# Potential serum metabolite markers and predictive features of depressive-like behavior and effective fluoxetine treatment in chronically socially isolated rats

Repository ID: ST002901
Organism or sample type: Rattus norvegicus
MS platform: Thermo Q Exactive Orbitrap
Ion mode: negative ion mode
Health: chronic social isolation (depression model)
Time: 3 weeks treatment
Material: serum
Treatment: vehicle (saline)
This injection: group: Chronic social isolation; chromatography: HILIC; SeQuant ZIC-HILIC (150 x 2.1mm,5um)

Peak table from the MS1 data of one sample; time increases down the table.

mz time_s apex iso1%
360.9739 1044 8.2e3 -
164.0363 1044 7.8e3 -
255.2329 1044 7.5e3 -
71.0139 1047 1.0e5 -
224.9997 1047 3.7e4 -
75.0090 1050 3.6e5 -
174.0027 1050 3.2e5 4
211.0843 1050 2.9e4 -
94.9257 1050 2.1e4 -
148.9810 1050 2.0e4 -
116.9084 1057 2.3e5 -
118.9054 1057 2.0e5 -
160.8430 1057 1.8e5 -
86.0002 1057 1.5e5 -
292.9866 1057 1.6e4 -
129.9608 1057 9.3e3 -
148.9712 1057 8.4e3 -
63.9925 1060 8.0e3 -
161.0942 1064 7.4e4 -
89.0279 1067 2.7e5 -
215.0334 1067 2.5e4 -
88.0412 1067 1.3e4 -
120.9025 1070 7.4e4 -
89.0017 1070 6.0e4 -
146.9841 1070 5.4e4 -
342.9573 1070 6.8e3 -
242.9435 1070 6.5e3 -
89.0472 1074 8.0e4 -
155.8752 1077 1.9e5 -
293.1354 1077 3.5e4 -
203.9372 1077 2.7e4 -
162.0206 1077 1.1e4 -
176.9258 1077 9.6e3 -
186.9546 1077 8.0e3 -
136.0526 1077 7.8e3 -
140.0112 1077 7.5e3 -
178.8440 1077 7.3e3 -
134.8663 1080 4.3e5 -
157.8731 1080 9.8e4 -
114.9912 1080 1.8e4 -
384.9354 1080 1.7e4 -
182.8973 1080 9.8e3 -
180.9245 1080 9.6e3 -
186.9151 1080 8.4e3 -
94.0054 1080 6.9e3 -
264.9341 1080 6.4e3 -
130.0601 1084 2.6e4 -
242.0520 1084 2.2e4 -
112.9829 1084 1.5e4 -
165.9068 1084 1.0e4 -
153.0316 1084 8.7e3 -
118.0172 1084 8.4e3 -
114.0258 1084 8.3e3 -
154.9972 1084 7.7e3 -
205.9397 1084 7.1e3 -
89.0159 1087 6.0e4 -
187.1095 1087 4.1e4 -
375.1382 1087 3.7e4 -
230.1260 1087 3.6e4 -
199.0231 1087 1.1e4 -
303.2327 1087 1.0e4 -
94.0395 1087 8.8e3 -
154.0520 1087 7.2e3 -
75.0090 1090 3.7e5 -
116.9084 1090 2.4e5 -
83.0255 1090 7.9e4 -
129.0206 1090 3.0e4 -
121.9453 1090 2.4e4 -
129.9375 1090 1.1e4 -
170.9452 1090 1.0e4 -
176.8182 1090 9.1e3 -
101.9822 1090 8.8e3 -
163.0410 1090 7.6e3 -
139.0525 1090 6.7e3 -
89.0338 1094 6.2e4 -
138.8613 1094 3.0e4 -
86.0253 1094 1.1e4 -
130.8763 1094 6.7e3 -
129.0400 1097 8.9e3 -
115.0050 1097 8.5e3 -
269.0253 1100 1.4e4 -
80.9172 1100 9.6e3 -
114.9353 1100 7.0e3 -
163.9092 1103 1.7e4 -
286.9695 1103 8.8e3 -
187.1348 1103 6.7e3 -
71.0139 1107 9.0e4 -
172.8311 1107 7.6e3 -
404.9997 1107 7.4e3 -
386.8409 1107 7.3e3 -
219.0151 1107 7.1e3 -
247.8718 1107 7.0e3 -
101.0254 1110 2.9e5 -
135.0284 1110 1.5e4 -
143.8661 1110 9.8e3 -
159.9802 1110 8.1e3 -
61.9882 1113 5.0e5 -
129.0570 1113 3.6e5 -
160.8430 1113 3.5e5 -
128.9343 1113 3.1e5 -
